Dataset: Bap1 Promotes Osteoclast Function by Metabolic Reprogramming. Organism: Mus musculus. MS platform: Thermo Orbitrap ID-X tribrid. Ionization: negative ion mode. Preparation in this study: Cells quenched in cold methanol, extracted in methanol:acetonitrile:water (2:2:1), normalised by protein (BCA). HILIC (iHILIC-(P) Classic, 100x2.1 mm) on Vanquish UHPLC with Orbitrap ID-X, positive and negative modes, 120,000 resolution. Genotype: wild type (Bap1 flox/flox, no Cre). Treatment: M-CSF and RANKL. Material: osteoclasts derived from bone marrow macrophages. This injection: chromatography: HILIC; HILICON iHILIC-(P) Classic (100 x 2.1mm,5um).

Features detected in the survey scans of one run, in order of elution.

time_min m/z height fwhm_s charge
8.42 573.120 4.1e3 9 -
8.42 573.113 3.5e3 9 -
8.42 366.983 2.7e3 11 -
8.45 166.054 1.5e4 11 -
8.45 174.952 4.0e3 24 -
8.45 94.990 3.7e3 77 -
8.45 653.584 3.3e3 9 -
8.45 160.893 2.3e3 9 -
8.45 170.082 1.5e3 21 -
8.45 159.894 1.5e3 28 -
8.48 174.961 5.5e3 32 -
8.48 162.893 2.2e3 33 -
8.51 156.950 4.2e3 38 -
8.54 141.021 3.2e3 8 -
8.54 161.009 1.5e3 13 -
8.57 196.939 3.6e4 17 -
8.57 130.087 2.4e4 23 -
8.57 134.047 1.6e4 19 -
8.57 80.965 8.6e3 17 -
8.57 316.034 5.4e3 11 -
8.57 622.068 2.3e3 19 -
8.60 121.041 1.7e4 23 -
8.60 87.009 1.4e4 11 -
8.60 126.905 9.5e3 32 -
8.60 535.088 4.9e3 9 2
8.60 654.150 4.1e3 8 -
8.60 272.934 2.5e3 45 -
8.60 454.021 2.3e3 11 -
8.60 205.035 2.3e3 11 -
8.60 199.957 1.9e3 26 -
8.60 629.987 1.9e3 8 -
8.60 351.311 1.7e3 23 -
8.60 476.004 1.6e3 8 -
8.60 196.926 1.5e3 86 -
8.60 653.085 1.5e3 11 -
8.63 258.182 8.3e3 13 -
8.67 86.975 1.6e4 47 -
8.70 78.959 1.1e4 32 -
8.70 106.965 2.2e3 53 -
8.73 95.980 8.7e3 11 -
8.73 173.497 4.4e3 6 -
8.76 234.924 4.0e4 21 -
8.76 128.035 3.3e4 57 -
8.76 123.902 1.9e4 51 -
8.76 100.986 1.7e4 23 -
8.76 548.864 3.8e3 19 -
8.76 338.989 3.7e3 17 -
8.76 724.827 1.6e3 13 -
8.76 345.001 1.6e3 8 -
8.79 133.052 2.0e3 21 -
8.79 572.810 1.9e3 32 -
8.79 570.845 1.7e3 21 -
8.79 592.831 1.6e3 25 -
8.79 352.925 1.5e3 42 -
8.82 96.960 3.0e4 115 -
8.85 91.030 1.4e4 9 -
8.85 174.961 6.0e3 40 -
8.85 392.877 4.9e3 46 -
8.85 156.950 4.5e3 40 -
8.85 372.890 3.6e3 34 -
8.85 93.019 3.4e3 32 -
8.85 497.052 2.4e3 11 -
8.85 199.957 2.2e3 44 -
8.85 172.098 1.5e3 25 -
8.89 91.030 1.5e4 23 -
8.89 101.024 1.4e4 27 -
8.89 526.886 7.5e3 55 -
8.89 175.960 6.7e3 109 -
8.89 138.935 5.0e3 124 -
8.89 298.024 3.8e3 10 -
8.89 141.021 3.8e3 40 -
8.89 272.924 2.4e3 36 -
8.89 325.034 2.2e3 10 -
8.92 130.087 2.1e4 17 -
8.92 121.041 1.6e4 6 -
8.92 115.051 1.1e4 170 -
8.92 548.868 5.8e3 49 -
8.92 353.029 1.9e3 10 -
8.95 176.961 7.5e3 112 -
8.95 216.934 2.5e3 66 -
8.95 527.078 2.0e3 8 -
8.95 97.030 1.6e3 165 -
8.98 214.937 1.5e4 114 -
8.98 200.953 7.1e3 186 -
8.98 90.010 6.6e3 40 -
8.98 274.882 5.1e3 57 -
8.98 352.045 4.6e3 10 -
8.98 289.010 4.0e3 8 -
8.98 219.992 3.4e3 10 -
8.98 601.011 2.7e3 10 -
8.98 149.047 2.1e3 57 -
8.98 296.882 1.7e3 8 -
8.98 326.347 1.7e3 32 -
9.01 116.928 2.0e4 44 -
9.01 166.054 1.5e4 103 -
9.01 126.905 9.8e3 13 -
9.01 326.845 7.4e3 29 2
9.01 256.947 4.3e3 112 -
9.01 358.906 3.0e3 95 -
9.01 151.061 1.7e3 25 -
9.05 112.052 2.5e4 25 -
9.05 121.041 1.7e4 28 -
9.05 370.056 1.5e4 11 1
9.05 88.004 7.8e3 25 -
9.05 120.057 4.1e3 320 -
9.05 117.929 2.1e3 55 -
9.05 497.064 2.0e3 10 -
9.05 327.845 1.8e3 29 -
9.08 86.975 9.3e3 10 -
9.08 93.019 3.8e3 21 -
9.11 91.040 1.2e4 17 -
9.14 128.035 3.1e4 6 -
9.14 130.087 2.3e4 19 -
9.14 194.906 1.7e4 32 -
9.14 87.009 1.3e4 8 -
9.14 612.760 1.7e3 19 -
9.14 316.860 1.7e3 23 -
9.14 207.015 1.5e3 23 -
9.17 123.902 1.4e4 8 -
9.20 91.030 1.5e4 17 -
9.20 174.961 5.9e3 34 -
9.20 526.886 5.8e3 31 -
9.20 114.936 5.6e3 49 -
9.20 338.988 5.4e3 10 -
9.20 255.230 5.3e3 46 -
9.20 171.103 4.9e3 293 -
9.20 156.950 4.6e3 13 -
9.20 570.849 3.3e3 38 -
9.20 256.902 1.5e3 21 -
9.24 128.035 3.2e4 46 -
9.24 194.906 2.0e4 19 -
9.24 121.041 1.9e4 10 1
9.24 116.928 1.8e4 6 -
9.24 372.903 1.4e4 59 -
9.24 91.040 1.2e4 11 -
9.24 82.041 9.6e3 92 -
9.24 97.041 8.7e3 44 -
9.24 112.937 4.9e3 17 -
9.24 294.890 2.8e3 57 -
9.24 394.872 1.8e3 92 -
9.24 156.030 1.6e3 111 -
9.27 93.009 3.7e4 112 -
9.27 99.020 2.0e4 10 -
9.27 548.868 5.0e3 32 -
9.27 201.136 2.8e3 11 -
9.27 358.907 2.1e3 23 -
9.27 305.876 1.7e3 15 -
9.27 436.841 1.6e3 15 -
9.27 630.554 1.5e3 8 -
9.30 174.988 4.1e3 11 -
9.30 155.071 1.9e3 32 -
9.30 209.009 1.5e3 15 -
9.33 394.885 4.6e3 21 -
9.33 104.025 1.5e3 27 -
9.36 112.052 2.2e4 13 -
9.36 174.965 1.5e3 19 -
9.40 572.813 2.0e3 48 -
9.43 156.951 3.3e3 19 -
9.46 101.024 1.4e4 27 -
9.49 123.902 1.7e4 19 -
9.49 91.030 1.5e4 13 -
9.49 116.072 1.1e4 15 -
9.49 95.980 8.9e3 10 -
9.49 111.020 8.6e3 34 -
9.49 97.041 7.9e3 8 -
9.49 136.052 2.3e3 40 -
9.52 116.035 1.4e4 32 -
9.52 312.901 4.1e3 84 -
9.52 195.906 3.4e3 53 -
9.52 570.849 2.6e3 29 -
9.52 115.076 1.7e3 78 -
9.52 215.938 1.7e3 25 -
9.52 133.052 1.5e3 31 -
9.55 112.052 2.4e4 8 -
9.55 126.905 9.9e3 100 -
9.55 356.908 1.9e3 65 1
9.55 72.993 1.5e3 197 -
9.59 116.928 1.9e4 10 -
9.59 121.041 1.8e4 33 -
9.59 86.975 9.3e3 35 -
9.59 95.980 8.9e3 12 -
9.59 252.934 7.9e3 97 -
9.59 118.041 3.1e3 50 -
9.59 101.061 2.3e3 229 -
9.59 237.908 2.1e3 10 -
9.59 147.947 2.1e3 40 -
9.59 201.113 1.6e3 135 -
9.59 160.061 1.4e3 142 -
9.62 144.975 1.2e4 178 -
9.62 105.936 8.2e3 150 -
9.62 99.926 4.3e3 67 -
9.62 270.926 1.8e3 44 -
9.65 123.902 1.6e4 12 -
9.65 116.035 1.5e4 17 -
9.65 114.936 5.6e3 33 -
9.68 116.072 8.9e3 23 1
9.68 170.997 4.2e3 101 -
9.68 272.884 2.3e3 48 -
9.71 99.020 1.5e4 8 -
9.71 91.030 1.3e4 13 -
